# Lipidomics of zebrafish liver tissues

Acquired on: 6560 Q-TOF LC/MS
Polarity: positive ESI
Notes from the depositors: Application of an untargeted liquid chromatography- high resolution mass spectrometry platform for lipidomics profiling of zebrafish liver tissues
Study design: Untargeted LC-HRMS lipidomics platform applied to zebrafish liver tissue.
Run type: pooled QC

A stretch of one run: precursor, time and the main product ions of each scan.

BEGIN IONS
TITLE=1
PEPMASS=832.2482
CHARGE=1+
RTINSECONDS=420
355.0694 999
281.0496 614
221.0836 237
429.0867 187
356.0707 178
670.6285 171
147.0658 154
341.0203 137
415.0351 127
295.1023 113
503.1089 105
282.0489 87
207.0304 84
652.6219 66
END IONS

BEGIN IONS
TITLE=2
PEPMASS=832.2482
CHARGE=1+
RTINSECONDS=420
832.2393 999
355.0691 535
281.0491 208
670.6323 165
429.0869 128
221.0835 125
147.0640 76
207.0327 73
503.1091 70
504.1065 67
295.1005 54
341.0191 35
73.0453 35
356.0677 33
END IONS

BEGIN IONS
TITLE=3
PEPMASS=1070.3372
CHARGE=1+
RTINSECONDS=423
371.1000 999
355.0688 725
445.1208 401
429.0870 266
281.0493 245
341.0192 190
446.1178 170
266.9951 122
356.0698 113
430.0897 107
297.0829 101
516.1543 100
370.9994 100
503.1038 97
END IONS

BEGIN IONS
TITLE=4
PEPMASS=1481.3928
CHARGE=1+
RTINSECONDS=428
355.0685 999
429.0870 622
281.0497 475
503.1058 432
221.0822 341
295.0993 304
85.0276 125
577.1248 78
630.5516 78
369.1204 72
207.0344 58
356.0621 57
912.1147 54
430.0860 53
END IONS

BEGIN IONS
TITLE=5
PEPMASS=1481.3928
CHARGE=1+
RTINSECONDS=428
429.0887 999
355.0687 848
503.1046 441
369.1184 191
281.0482 160
295.1018 147
651.1375 120
577.1297 118
221.0830 117
504.1130 78
341.0170 63
371.0994 63
207.0326 52
1165.5708 45
END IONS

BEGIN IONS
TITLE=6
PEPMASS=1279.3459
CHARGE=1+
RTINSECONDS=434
371.1013 999
355.0701 566
372.1012 477
429.0878 415
445.1194 403
356.0704 351
446.1206 318
281.0499 275
430.0889 149
519.1378 143
503.1071 139
266.9989 109
341.0167 92
282.0531 77
END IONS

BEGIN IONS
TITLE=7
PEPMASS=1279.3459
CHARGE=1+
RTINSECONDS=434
371.1021 999
445.1201 919
355.0704 499
372.1007 440
429.0874 400
356.0689 360
446.1190 342
430.0901 272
281.0496 226
519.1400 138
504.1083 136
503.1086 125
341.0175 119
342.0159 81
END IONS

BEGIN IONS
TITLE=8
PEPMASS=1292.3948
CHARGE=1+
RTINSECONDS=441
371.0987 999
445.1174 671
429.0851 378
503.1049 231
355.0689 165
341.0158 141
369.1201 120
122.0550 103
430.0913 94
371.2516 80
444.4466 79
505.1072 78
851.6849 77
281.0469 67
END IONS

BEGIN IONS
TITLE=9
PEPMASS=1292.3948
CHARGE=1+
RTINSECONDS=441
371.1013 999
445.1174 474
503.1115 370
429.0899 207
281.0499 153
355.0716 140
730.1665 120
519.1396 117
677.9109 110
668.1667 90
372.0991 88
667.1877 66
1186.1201 55
END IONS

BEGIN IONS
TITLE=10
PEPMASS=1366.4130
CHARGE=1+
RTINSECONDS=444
371.1010 999
355.0699 702
429.0906 427
445.1183 306
281.0532 235
341.0159 228
503.1050 146
446.1212 128
1084.1506 71
667.2327 71
297.0807 67
324.9786 57
295.1065 48
207.0308 47
END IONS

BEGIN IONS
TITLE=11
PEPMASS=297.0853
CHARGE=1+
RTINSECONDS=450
281.0506 999
282.0456 221
281.8212 155
265.0208 89
END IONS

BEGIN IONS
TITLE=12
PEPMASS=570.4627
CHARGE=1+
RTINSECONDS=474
371.2290 999
89.0584 409
570.4592 251
535.4058 86
315.2877 76
327.2021 76
429.2409 52
END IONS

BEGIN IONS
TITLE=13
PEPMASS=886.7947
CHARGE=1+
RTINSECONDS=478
886.7900 999
149.0921 422
80.0583 101
100.1132 94
613.5181 94
615.5274 74
869.7739 50
END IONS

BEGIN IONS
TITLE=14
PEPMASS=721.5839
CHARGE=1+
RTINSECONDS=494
721.5759 999
397.2766 289
419.1695 91
370.3635 75
END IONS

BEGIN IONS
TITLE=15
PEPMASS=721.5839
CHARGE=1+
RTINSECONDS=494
721.5773 999
60.0795 149
397.2729 146
347.2830 68
END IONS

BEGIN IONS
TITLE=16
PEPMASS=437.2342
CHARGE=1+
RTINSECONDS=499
437.2332 999
191.1037 211
315.1873 156
421.3608 140
381.1574 113
303.1557 97
209.1142 82
END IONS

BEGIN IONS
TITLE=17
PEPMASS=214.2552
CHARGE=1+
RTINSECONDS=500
214.2523 999
186.0527 100
END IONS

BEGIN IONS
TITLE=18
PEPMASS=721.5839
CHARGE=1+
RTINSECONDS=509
721.5786 999
397.2743 549
334.1721 51
325.1732 49
471.2265 36
END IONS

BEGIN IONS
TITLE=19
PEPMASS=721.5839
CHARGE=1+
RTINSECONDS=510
721.5790 999
397.2749 177
493.2633 77
613.3427 76
395.2395 34
641.4946 26
472.2383 21
END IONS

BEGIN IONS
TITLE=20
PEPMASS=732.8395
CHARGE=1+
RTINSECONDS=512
732.8323 999
78.9184 150
374.2798 93
253.2886 79
193.0149 73
716.5929 70
282.3093 67
715.6080 65
403.2625 47
71.0828 45
547.3351 45
133.0845 36
683.3633 36
463.3029 36
END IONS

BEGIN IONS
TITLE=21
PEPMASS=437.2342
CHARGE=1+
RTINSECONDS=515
437.2294 999
239.1481 104
227.0793 88
210.1220 78
89.0605 64
183.1044 54
END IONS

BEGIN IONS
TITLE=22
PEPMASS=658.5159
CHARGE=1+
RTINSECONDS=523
658.5066 999
131.0857 213
133.0991 195
459.2765 177
133.0841 157
73.0659 150
372.2296 139
173.0981 129
415.2483 52
END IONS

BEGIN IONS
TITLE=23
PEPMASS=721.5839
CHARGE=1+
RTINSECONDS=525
721.5760 999
397.2743 377
83.0511 90
259.1678 79
203.1102 63
471.2376 40
347.2883 36
END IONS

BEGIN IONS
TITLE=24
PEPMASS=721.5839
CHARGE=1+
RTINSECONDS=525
721.5774 999
397.2743 118
562.1540 69
125.0996 18
314.2838 9
END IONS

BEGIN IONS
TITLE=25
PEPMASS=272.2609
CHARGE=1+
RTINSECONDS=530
272.2603 999
100.0724 169
90.0546 69
104.0704 55
END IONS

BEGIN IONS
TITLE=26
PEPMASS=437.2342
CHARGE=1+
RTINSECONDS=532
437.2319 999
239.1501 247
229.0767 87
209.1155 27
END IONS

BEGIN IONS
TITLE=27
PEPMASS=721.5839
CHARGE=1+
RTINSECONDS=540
721.5794 999
397.2747 465
397.8959 46
END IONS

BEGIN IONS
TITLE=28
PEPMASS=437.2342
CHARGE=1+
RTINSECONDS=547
437.2303 999
133.0625 264
135.0888 136
133.0839 121
157.0745 121
89.0590 107
377.1911 84
150.1342 39
END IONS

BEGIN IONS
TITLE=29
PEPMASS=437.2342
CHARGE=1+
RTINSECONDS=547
437.2285 999
239.1447 116
227.0846 10
END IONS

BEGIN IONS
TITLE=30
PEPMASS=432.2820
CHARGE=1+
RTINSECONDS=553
73.0647 999
175.1120 743
74.0689 351
209.1141 204
71.0849 186
100.1142 130
147.1142 112
307.1709 110
167.0293 61
176.1171 49
END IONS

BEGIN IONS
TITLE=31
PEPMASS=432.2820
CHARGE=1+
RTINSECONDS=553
175.1117 999
73.0639 532
145.0627 142
267.2686 115
133.0849 101
353.2202 61
147.0812 55
249.0892 46
END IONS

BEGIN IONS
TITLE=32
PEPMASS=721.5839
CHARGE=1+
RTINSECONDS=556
721.5788 999
397.2739 482
704.7164 130
398.2770 76
471.2275 57
298.3462 54
270.3209 47
85.0976 30
434.8472 23
494.2651 21
677.3265 20
END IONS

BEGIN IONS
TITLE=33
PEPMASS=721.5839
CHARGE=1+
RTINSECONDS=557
721.5760 999
397.2726 172
401.2809 53
614.3597 40
313.2329 35
END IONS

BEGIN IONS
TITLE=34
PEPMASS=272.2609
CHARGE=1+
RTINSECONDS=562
255.1717 999
181.1200 488
END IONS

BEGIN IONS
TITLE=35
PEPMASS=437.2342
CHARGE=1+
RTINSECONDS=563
437.2305 999
396.1932 127
209.1142 125
227.0819 117
171.1126 101
419.3924 85
363.1935 76
89.0591 76
147.0796 72
183.0997 19
END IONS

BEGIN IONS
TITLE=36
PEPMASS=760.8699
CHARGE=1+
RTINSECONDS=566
760.8613 999
547.3286 72
488.3039 61
503.3417 46
125.0604 46
294.9468 37
END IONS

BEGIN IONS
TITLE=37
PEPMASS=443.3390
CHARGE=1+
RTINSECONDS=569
443.3336 999
173.1335 243
END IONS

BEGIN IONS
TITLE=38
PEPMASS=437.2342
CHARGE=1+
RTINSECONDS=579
437.2315 999
239.1470 167
195.1213 127
211.1192 82
304.1557 54
133.0843 53
END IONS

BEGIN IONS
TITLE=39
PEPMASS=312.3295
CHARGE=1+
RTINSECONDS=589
134.0892 999
267.2607 850
112.0826 617
125.0946 438
271.0932 247
253.1440 211
END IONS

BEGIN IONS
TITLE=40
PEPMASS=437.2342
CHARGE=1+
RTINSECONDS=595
437.2299 999
89.0609 413
133.0858 372
227.0824 284
135.0810 253
267.1765 166
133.0642 163
169.0818 153
323.1528 52
END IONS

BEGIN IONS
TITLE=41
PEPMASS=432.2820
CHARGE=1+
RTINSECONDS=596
175.1116 999
73.0649 544
89.0621 434
133.0844 380
105.0696 159
135.0791 152
107.0474 120
129.0672 117
372.1980 82
308.1754 77
357.3598 70
166.0508 48
344.1773 47
END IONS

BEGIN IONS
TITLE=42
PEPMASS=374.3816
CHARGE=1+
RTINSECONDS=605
91.0536 999
98.0662 504
199.1442 473
71.0475 435
END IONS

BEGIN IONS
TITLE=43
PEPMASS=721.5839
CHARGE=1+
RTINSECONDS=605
721.5791 999
397.2775 490
471.2311 92
398.2767 83
347.2838 64
346.1419 35
END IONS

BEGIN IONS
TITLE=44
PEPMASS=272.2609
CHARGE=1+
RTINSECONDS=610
272.2584 999
209.1846 121
181.1144 44
END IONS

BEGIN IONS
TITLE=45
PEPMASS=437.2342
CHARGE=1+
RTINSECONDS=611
437.2279 999
209.1154 211
89.0587 168
392.1570 68
115.0536 51
END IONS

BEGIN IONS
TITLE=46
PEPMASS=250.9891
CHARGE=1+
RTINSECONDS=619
223.9769 999
196.9647 201
135.0812 114
233.0715 52
END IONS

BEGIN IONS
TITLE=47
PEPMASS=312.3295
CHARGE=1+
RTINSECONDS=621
312.3269 999
95.0847 98
179.8921 81
END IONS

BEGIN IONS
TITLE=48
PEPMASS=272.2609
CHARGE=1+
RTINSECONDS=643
272.2591 999
237.1270 90
104.0693 88
254.2834 44
END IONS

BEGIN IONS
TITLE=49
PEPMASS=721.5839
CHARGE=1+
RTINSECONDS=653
721.5759 999
397.2727 680
253.1194 162
494.2538 106
417.3067 87
155.1036 78
471.2296 77
398.2698 70
472.2347 51
284.2918 51
60.0822 49
101.1139 41
60.0638 37
END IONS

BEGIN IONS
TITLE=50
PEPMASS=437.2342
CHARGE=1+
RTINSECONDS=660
437.2310 999
135.0801 412
71.0844 215
89.0573 190
133.0831 142
396.1903 112
168.1006 73
85.0981 35
END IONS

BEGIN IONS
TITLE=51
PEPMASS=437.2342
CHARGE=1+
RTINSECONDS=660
437.2303 999
239.1469 173
210.1188 118
397.0854 108
135.0797 98
420.3755 96
364.2204 91
133.0843 91
259.0612 21
END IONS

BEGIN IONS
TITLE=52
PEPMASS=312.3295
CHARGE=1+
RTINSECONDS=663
312.3249 999
267.2703 297
133.0998 118
211.0986 100
192.1842 100
END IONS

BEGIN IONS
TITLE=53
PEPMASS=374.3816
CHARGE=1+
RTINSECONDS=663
374.3798 999
339.2712 37
END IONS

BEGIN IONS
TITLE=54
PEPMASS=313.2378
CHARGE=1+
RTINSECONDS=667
313.2349 999
87.0456 139
END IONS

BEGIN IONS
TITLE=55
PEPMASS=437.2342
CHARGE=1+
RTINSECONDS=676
437.2312 999
228.0845 158
239.1486 106
377.1915 81
181.0845 76
210.1221 66
209.1205 39
419.2235 35
230.0832 23
135.0810 22
END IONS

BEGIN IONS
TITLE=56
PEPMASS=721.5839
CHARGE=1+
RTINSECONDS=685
721.5751 999
397.2745 534
471.2307 168
117.0882 113
364.2166 93
81.0681 76
437.2354 74
621.6362 56
398.2769 37
END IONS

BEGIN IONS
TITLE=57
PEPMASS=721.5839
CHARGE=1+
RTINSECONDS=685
721.5778 999
263.1238 96
471.2344 69
480.4767 54
584.0236 18
END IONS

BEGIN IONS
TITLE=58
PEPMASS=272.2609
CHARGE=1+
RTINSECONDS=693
272.2581 999
272.3192 226
272.1971 35
END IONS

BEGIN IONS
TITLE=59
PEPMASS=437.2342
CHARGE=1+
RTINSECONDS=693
437.2319 999
239.1540 270
101.0565 255
169.0813 231
129.1036 130
291.1613 58
END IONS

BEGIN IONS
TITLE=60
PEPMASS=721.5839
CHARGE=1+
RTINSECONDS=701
721.5762 999
397.2750 641
176.1131 107
348.2980 27
END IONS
